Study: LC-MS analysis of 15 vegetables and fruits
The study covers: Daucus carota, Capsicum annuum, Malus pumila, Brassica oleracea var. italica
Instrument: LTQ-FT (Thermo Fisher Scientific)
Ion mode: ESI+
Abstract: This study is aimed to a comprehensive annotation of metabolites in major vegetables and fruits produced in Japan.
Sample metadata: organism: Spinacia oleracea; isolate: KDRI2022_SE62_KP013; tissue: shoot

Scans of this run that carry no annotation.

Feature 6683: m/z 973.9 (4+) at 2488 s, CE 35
strong (>30%): 956.4 958.3 960.8 962.6 1118.4 1178.9 1200.0 1217.2 1243.4 1244.2 1248.7 1249.5 1250.2 1254.6

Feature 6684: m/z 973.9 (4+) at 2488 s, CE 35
strong (>30%): 958.6 960.7 961.4 962.8 1237.8 1243.9 1248.9 1249.7 1250.6 1255.6
medium (5-30%): 937.0 941.3 1179.2 1199.8

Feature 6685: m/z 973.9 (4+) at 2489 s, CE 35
strong (>30%): 913.4 958.6 960.7 961.5 962.6 963.2 1119.2 1217.2 1243.9 1244.6 1249.9 1250.5 1254.6 1255.5

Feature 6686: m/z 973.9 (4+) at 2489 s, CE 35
strong (>30%): 941.8 958.8 961.2 963.0 1244.0 1244.8 1249.8 1250.7 1255.4
medium (5-30%): 1118.6 1179.3 1199.8 1238.1 1260.6

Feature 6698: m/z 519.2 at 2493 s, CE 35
strong (>30%): 325.1 343.1 501.2
medium (5-30%): 233.1 251.0 307.2 367.2 465.1 483.2
weak (<5%): 205.1 209.2 215.1 269.2 447.2

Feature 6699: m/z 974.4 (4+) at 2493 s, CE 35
strong (>30%): 941.4 958.4 960.8 962.8 1200.1 1217.3 1238.3 1243.5 1244.3 1249.4 1250.2 1255.5
medium (5-30%): 951.0 1254.6

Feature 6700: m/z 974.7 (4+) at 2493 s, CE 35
strong (>30%): 913.3 958.5 961.0 962.9 1217.3 1243.7 1249.1 1250.2 1255.2
medium (5-30%): 936.9 1118.4 1179.4 1237.9 1244.5

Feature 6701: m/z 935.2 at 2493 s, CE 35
strong (>30%): 599.4 869.1 893.5 923.9
medium (5-30%): 378.8 399.4 643.3 703.1 757.3 835.8 886.1 902.5 904.4 916.8

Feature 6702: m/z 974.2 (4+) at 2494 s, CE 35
strong (>30%): 937.3 941.7 958.3 960.8 962.6 1118.4 1178.9 1199.9 1210.9 1217.1 1243.5 1244.2 1249.9 1255.0

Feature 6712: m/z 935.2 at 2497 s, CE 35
strong (>30%): 375.3 772.4 782.4 804.0 811.0 869.9 886.3 891.3 894.6 895.3 916.4 921.5
medium (5-30%): 626.3 917.5

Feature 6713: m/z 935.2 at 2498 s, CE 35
strong (>30%): 309.0 309.9 333.1 375.2 465.1 466.1 627.0 884.1
medium (5-30%): 334.1 376.1 686.3 863.9 898.0 912.6

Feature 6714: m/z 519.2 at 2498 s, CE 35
strong (>30%): 325.2 343.2 501.1
medium (5-30%): 233.0 251.1 307.1 367.2 483.3
weak (<5%): 205.0 215.1 269.0 339.1 427.1 465.2

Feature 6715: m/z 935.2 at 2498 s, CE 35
strong (>30%): 472.5 613.9 627.7 696.9 847.6 904.5 907.6 916.2 926.1
medium (5-30%): 334.4 411.2 775.2 823.3 923.5

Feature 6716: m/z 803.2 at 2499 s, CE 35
strong (>30%): 333.1 665.1 771.2 785.4
medium (5-30%): 318.0 332.1 436.3 495.0 509.0 517.2 573.3 626.2 698.0 791.6

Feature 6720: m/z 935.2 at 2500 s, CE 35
strong (>30%): 375.1 795.3 825.7 861.8 893.5 902.1 919.1 922.0
medium (5-30%): 462.3 465.1 578.4 814.3 907.5 915.2

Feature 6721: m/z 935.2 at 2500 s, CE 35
strong (>30%): 309.0 333.0 375.1 465.1 466.1 895.8 902.2 903.3 923.6
medium (5-30%): 318.1 334.1 782.9 803.1 919.2

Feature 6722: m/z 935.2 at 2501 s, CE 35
strong (>30%): 602.1 605.3 905.2 919.0
medium (5-30%): 339.0 353.1 377.1 508.4 744.3 770.1 772.7 787.6 893.8 921.7

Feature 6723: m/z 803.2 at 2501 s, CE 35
strong (>30%): 333.1
medium (5-30%): 309.1 317.9 347.2 447.3 480.4 495.0 564.4 623.1 773.6 782.1 785.4 787.4
weak (<5%): 375.2

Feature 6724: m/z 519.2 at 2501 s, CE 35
strong (>30%): 325.2 343.1 501.1
medium (5-30%): 177.1 233.1 251.1 269.0 307.2 339.3 357.4 367.1 427.1 483.2 487.2

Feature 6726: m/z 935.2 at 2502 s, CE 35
strong (>30%): 309.0 333.2 375.3 465.2 466.0 627.1 780.5 893.7 895.6 898.4 903.4 912.4 917.4
medium (5-30%): 841.7

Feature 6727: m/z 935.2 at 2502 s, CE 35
strong (>30%): 351.3 661.5 757.2 773.3 888.5 890.6 905.1 918.9 919.5
medium (5-30%): 375.3 376.3 628.4 790.5 903.7

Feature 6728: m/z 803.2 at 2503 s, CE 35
strong (>30%): 333.0 706.4 710.7 733.6 771.2 785.3 793.1
medium (5-30%): 375.3 562.9 592.5 648.4 679.4 714.3 791.2

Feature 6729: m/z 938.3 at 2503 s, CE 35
strong (>30%): 885.9 909.9
medium (5-30%): 345.3 347.1 592.1 639.0 656.6 671.3 730.0 790.2 886.7 906.2 938.3
weak (<5%): 801.3

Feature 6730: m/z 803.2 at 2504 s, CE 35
strong (>30%): 309.2 310.1 318.2 333.2 334.2 565.0 642.3 666.1 772.2 786.2 794.4 795.2
medium (5-30%): 319.0 447.2

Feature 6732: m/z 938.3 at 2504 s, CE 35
strong (>30%): 346.9 430.4 466.2 544.6 574.2 696.1 718.2 810.8 888.4 905.5
medium (5-30%): 446.1 744.1 758.6 872.8

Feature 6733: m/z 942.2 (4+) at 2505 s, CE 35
strong (>30%): 913.6 930.4 1179.2 1206.1 1206.9 1211.9 1212.9 1217.6 1223.2
medium (5-30%): 926.0 928.6 1119.0 1200.7 1207.6

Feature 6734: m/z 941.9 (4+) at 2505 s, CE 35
strong (>30%): 926.1 928.0 1118.5 1179.1 1201.1 1206.8 1212.7 1217.6
medium (5-30%): 906.0 909.2 913.0 1173.1 1203.8 1222.6

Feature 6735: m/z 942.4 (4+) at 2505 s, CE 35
strong (>30%): 913.5 926.4 930.6 1119.3 1179.7 1201.4 1207.2 1213.1
medium (5-30%): 909.2 928.4 1173.8 1178.9 1208.0 1211.7

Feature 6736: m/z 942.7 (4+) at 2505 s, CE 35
strong (>30%): 905.9 914.0 923.0 930.9 1163.5 1173.5 1179.5 1180.3 1201.6 1204.6 1207.2 1212.3 1213.0 1218.1

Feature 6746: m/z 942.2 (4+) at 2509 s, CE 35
strong (>30%): 913.1 913.8 930.6 1118.5 1179.5 1207.1 1212.2 1218.1
medium (5-30%): 922.6 926.6 928.6 1173.4 1206.3 1213.1

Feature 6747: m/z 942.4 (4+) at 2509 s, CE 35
strong (>30%): 914.1 1179.4 1207.1
medium (5-30%): 906.8 909.2 928.9 930.6 1157.0 1162.8 1174.0 1201.2 1211.9 1212.7 1218.0

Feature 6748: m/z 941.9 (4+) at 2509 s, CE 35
strong (>30%): 913.0 913.6 1118.3 1162.7 1179.2 1206.9 1211.5 1212.6 1217.9
medium (5-30%): 923.0 926.4 930.6 1129.7 1206.1

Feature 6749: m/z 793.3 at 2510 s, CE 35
strong (>30%): 761.2
weak (<5%): 629.3 717.3 743.2 775.3

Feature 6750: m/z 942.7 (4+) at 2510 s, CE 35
strong (>30%): 905.7 909.5 913.3 926.6 931.0 1162.8 1179.2 1179.9 1200.9 1207.2 1212.5 1213.2 1218.0 1223.2

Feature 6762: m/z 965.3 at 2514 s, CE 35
strong (>30%): 291.0 653.5 695.4 713.0 728.2 773.4 802.2 807.7 847.2 954.3

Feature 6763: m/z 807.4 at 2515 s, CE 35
strong (>30%): 775.3
medium (5-30%): 629.3 758.3 789.4 790.4
weak (<5%): 715.3 731.4 757.2 772.3

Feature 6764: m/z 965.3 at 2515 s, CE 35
strong (>30%): 927.4 930.7
medium (5-30%): 321.8 540.7 607.3 748.4 796.1 803.8 832.1 841.5 916.0 930.0 948.1 952.4

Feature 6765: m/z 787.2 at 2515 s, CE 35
strong (>30%): 331.0
medium (5-30%): 655.1
weak (<5%): 355.1 492.5 493.1 520.2 624.9 654.5 687.2 749.7 755.4 768.4 769.2

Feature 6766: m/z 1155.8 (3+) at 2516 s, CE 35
strong (>30%): 1063.4 1068.7 1069.6 1107.3 1112.4 1138.3 1140.9 1452.9 1502.3 1553.8 1554.6 1603.1 1604.0 1619.2

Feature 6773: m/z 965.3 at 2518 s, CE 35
strong (>30%): 809.4 844.6 912.1 921.1 934.5 936.1 947.7
medium (5-30%): 285.4 476.6 683.6 697.3 785.5 804.2 819.3

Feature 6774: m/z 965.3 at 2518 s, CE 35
strong (>30%): 332.4 333.2 339.3 375.2 465.0 466.3 762.5 766.8 804.5 806.5 833.9 851.8 948.5
medium (5-30%): 792.1

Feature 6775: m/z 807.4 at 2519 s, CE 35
strong (>30%): 775.3
medium (5-30%): 629.4 757.4 758.4 789.4 790.3
weak (<5%): 715.4 731.5

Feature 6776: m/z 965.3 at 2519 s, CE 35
strong (>30%): 467.3 473.1 693.4 851.2 909.2 915.5 921.7 925.2 949.3
medium (5-30%): 799.1 805.7 884.3 935.4 948.5

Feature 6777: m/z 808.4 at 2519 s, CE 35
strong (>30%): 775.3 776.3
medium (5-30%): 629.3 758.3 759.3 789.4 790.3 791.3
weak (<5%): 630.3 715.4 731.3 757.5

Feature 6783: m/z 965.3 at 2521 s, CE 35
strong (>30%): 756.2 803.3 844.5 852.7 924.3 933.1 949.6 955.9
medium (5-30%): 333.1 928.9

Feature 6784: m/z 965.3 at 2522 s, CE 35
strong (>30%): 333.1 334.1 338.8 375.2 376.1 465.2 466.2 794.6 851.6 934.4 938.9 946.1 948.3 953.5

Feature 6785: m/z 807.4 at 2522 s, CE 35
strong (>30%): 775.3
medium (5-30%): 629.3 758.3 790.2
weak (<5%): 715.4 731.3 740.4 757.4 789.2

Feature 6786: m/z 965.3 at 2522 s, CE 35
strong (>30%): 334.5 377.3 467.1 473.3 623.4 737.1 750.3 816.9 830.5 851.3 935.3 949.3 955.7
medium (5-30%): 351.0

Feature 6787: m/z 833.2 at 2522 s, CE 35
strong (>30%): 725.5 815.7
medium (5-30%): 232.2 439.0 465.2 508.2 544.2 551.3 564.2 585.4 789.6 791.1 814.6
weak (<5%): 652.4

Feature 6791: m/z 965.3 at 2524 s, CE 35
strong (>30%): 919.6 953.9
medium (5-30%): 340.1 474.1 537.6 668.5 741.7 748.3 827.5 847.0 923.1 935.3 945.1 949.2

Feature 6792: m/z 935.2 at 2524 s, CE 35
strong (>30%): 504.2 898.3
medium (5-30%): 467.3 602.5 876.4 917.8

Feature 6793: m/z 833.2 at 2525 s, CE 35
strong (>30%): 333.1 379.6 447.4 453.5 522.4 593.6 598.7 639.2 672.2 687.7 744.4 797.2 801.3 815.7

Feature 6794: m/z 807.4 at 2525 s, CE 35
strong (>30%): 775.3 776.3
medium (5-30%): 630.3 758.3 759.3 790.3 791.3
weak (<5%): 629.3 651.2 714.4 732.6 741.3 757.4 789.6

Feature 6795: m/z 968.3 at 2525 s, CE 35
strong (>30%): 554.4 812.5 859.5 950.1 951.3
medium (5-30%): 339.5 347.2 438.0 473.7 852.8 861.5 891.4 932.2 935.9

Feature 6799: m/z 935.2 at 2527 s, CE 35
strong (>30%): 298.1 734.2 905.5 918.2
medium (5-30%): 400.2 522.2 727.2 741.6 773.4 891.5

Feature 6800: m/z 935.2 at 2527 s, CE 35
strong (>30%): 634.5 774.3 861.9 919.5 922.4 924.7
medium (5-30%): 260.9 308.2 511.4 681.1 691.4 802.5 821.6 903.3

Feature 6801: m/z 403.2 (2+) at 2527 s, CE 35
strong (>30%): 394.4 592.3
medium (5-30%): 214.0 296.7 593.3
weak (<5%): 156.0 168.0 186.1 196.0 332.4 447.2 650.3 651.3 668.4

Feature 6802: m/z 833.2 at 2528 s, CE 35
strong (>30%): 257.2 418.5 433.0 537.5 585.4 673.6 740.1 796.2 814.7
medium (5-30%): 366.1 501.4 686.5 704.3 801.3

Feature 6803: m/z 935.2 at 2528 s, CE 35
strong (>30%): 898.7 918.5 919.4 924.8
medium (5-30%): 641.3 806.0 858.0 870.6 877.4 879.3 884.8 894.1 903.7 904.7

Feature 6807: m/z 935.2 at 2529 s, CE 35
strong (>30%): 895.5
medium (5-30%): 643.2 729.2 742.0 845.6 899.5 921.2 925.9

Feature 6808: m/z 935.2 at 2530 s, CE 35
strong (>30%): 309.0 376.2 465.2 466.2 774.3 797.1 819.3 869.4 903.6 904.4 913.5 917.7 918.6 920.3

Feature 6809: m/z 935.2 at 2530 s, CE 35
strong (>30%): 335.3 376.4 465.2 544.3 733.1 760.2 813.9 834.6 848.8 877.8 887.8 905.3 919.7
medium (5-30%): 523.3

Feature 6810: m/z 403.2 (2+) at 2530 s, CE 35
strong (>30%): 394.4 592.3
medium (5-30%): 214.0 296.7 297.3 593.4
weak (<5%): 156.0 168.1 196.0 332.2 385.5 447.3 650.4 668.3

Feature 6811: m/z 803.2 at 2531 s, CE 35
strong (>30%): 785.4
medium (5-30%): 332.2 441.1 623.1 626.2 641.4 647.0 753.8 758.2 770.2 784.2
weak (<5%): 512.8 557.3 655.5

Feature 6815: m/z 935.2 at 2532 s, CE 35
strong (>30%): 309.1 375.0 465.1 466.1 627.0 903.4 904.4
medium (5-30%): 309.9 333.3 376.1 639.2 691.9 869.7 886.4

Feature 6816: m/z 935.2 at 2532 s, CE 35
strong (>30%): 820.1 905.2
medium (5-30%): 593.3 627.7 699.6 757.4 763.7 774.0 788.0 847.5 881.9 901.4 918.4 920.8

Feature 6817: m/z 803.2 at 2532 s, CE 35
strong (>30%): 332.8 626.5 785.5
medium (5-30%): 309.0 333.4 495.1 608.2 627.2 671.4 696.2 753.4 756.8 765.2 775.4

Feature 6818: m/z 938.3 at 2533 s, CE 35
strong (>30%): 515.4 706.3 839.1 908.5 918.7
medium (5-30%): 417.4 485.4 651.0 761.4 827.2 860.1 888.0 895.3 906.8

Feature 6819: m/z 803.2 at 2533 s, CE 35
strong (>30%): 309.0 318.0 333.0 334.0
medium (5-30%): 310.0 319.0 592.9 627.3 628.4 677.0 682.4 770.2 785.6 786.6

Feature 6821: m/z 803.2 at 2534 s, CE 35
strong (>30%): 309.1 333.1 785.5
medium (5-30%): 318.3 471.3 485.3 495.5 609.1 626.3 627.5 670.6 783.3 784.9 789.8

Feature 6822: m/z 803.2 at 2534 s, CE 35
strong (>30%): 309.1 333.1 334.3
medium (5-30%): 310.2 318.2 375.7 495.1 496.2 627.3 628.4 691.8 771.0 785.5 786.4

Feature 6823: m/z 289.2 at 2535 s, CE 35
strong (>30%): 253.0 270.9
medium (5-30%): 235.0

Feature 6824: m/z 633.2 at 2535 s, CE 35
strong (>30%): 191.1 389.0 407.0 424.9 457.3 597.4 601.0 614.8 615.4
medium (5-30%): 209.0 251.2 421.1 616.6 623.2

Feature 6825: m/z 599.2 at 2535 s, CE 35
strong (>30%): 462.3 563.1 581.1
medium (5-30%): 460.2 461.1 488.1
weak (<5%): 304.7 423.2 479.1 485.3 527.1 545.1 563.7 573.6

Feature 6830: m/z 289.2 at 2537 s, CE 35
strong (>30%): 253.0 270.9
medium (5-30%): 235.1

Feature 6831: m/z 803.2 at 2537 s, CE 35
strong (>30%): 309.1 333.1 334.1
medium (5-30%): 310.1 374.6 495.2 496.1 606.1 742.0 775.2 781.4 785.2 786.4 791.3

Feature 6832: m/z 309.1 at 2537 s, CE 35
strong (>30%): 146.9 291.0
weak (<5%): 164.9

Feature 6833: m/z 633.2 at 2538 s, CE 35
strong (>30%): 190.9 615.3
medium (5-30%): 209.0 230.8 248.9 406.8 413.5 425.0 429.3 471.1 487.0 504.6 576.9 597.1

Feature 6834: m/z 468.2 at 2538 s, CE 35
strong (>30%): 289.1
medium (5-30%): 348.2 386.2 387.6 424.3 441.2 448.0 450.0 451.5 452.7 457.6
weak (<5%): 252.9 271.0 286.9

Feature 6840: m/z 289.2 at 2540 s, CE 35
strong (>30%): 253.0 271.0
medium (5-30%): 235.1

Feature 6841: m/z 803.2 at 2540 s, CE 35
strong (>30%): 309.0 310.1 333.1 334.1
medium (5-30%): 318.1 319.0 495.4 496.3 628.4 642.4 737.1 760.4 785.4 786.2

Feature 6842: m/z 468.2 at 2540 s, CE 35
strong (>30%): 289.1 450.5
medium (5-30%): 220.2 252.6 451.2
weak (<5%): 235.2 293.0 321.8 364.7 387.1 387.7 424.2 434.1 454.5

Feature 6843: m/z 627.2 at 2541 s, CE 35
strong (>30%): 333.1 375.1 495.1
medium (5-30%): 288.1 399.2 462.3 463.8 465.4 474.2 477.2 507.2 581.2 608.7 609.3

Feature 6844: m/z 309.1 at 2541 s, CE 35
strong (>30%): 146.9 291.0
weak (<5%): 164.9

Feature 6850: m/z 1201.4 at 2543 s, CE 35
strong (>30%): 700.3 876.4 999.0 1080.0 1111.4 1130.5 1156.5 1169.3 1182.7
medium (5-30%): 919.9 1168.3

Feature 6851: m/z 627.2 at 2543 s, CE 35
strong (>30%): 333.2
medium (5-30%): 375.2 446.4 464.5 495.1 607.9 609.2
weak (<5%): 288.2 304.3 445.5 465.3 474.2 494.4 585.3

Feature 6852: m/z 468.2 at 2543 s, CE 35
strong (>30%): 289.0 450.5
medium (5-30%): 387.2 440.3 451.3 460.1
weak (<5%): 232.3 234.8 292.1 356.3 389.3 406.6 453.0 453.6

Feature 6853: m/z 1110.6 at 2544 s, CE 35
strong (>30%): 840.3 946.0 949.1 1009.2 1078.5
medium (5-30%): 741.8 882.8

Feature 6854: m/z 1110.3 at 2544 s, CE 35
strong (>30%): 742.9 879.4 919.4
medium (5-30%): 878.1 1045.5

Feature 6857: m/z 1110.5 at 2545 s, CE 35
strong (>30%): 627.1 628.4 718.5 721.2 883.5 978.1 1019.6 1044.0
medium (5-30%): 472.2 521.4 589.1 689.4 896.6 949.1

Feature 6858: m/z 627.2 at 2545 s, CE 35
strong (>30%): 333.1
medium (5-30%): 375.2 464.3 474.2 477.1 495.0 608.3 609.3
weak (<5%): 288.0 303.3 446.3 465.3 476.3 551.3
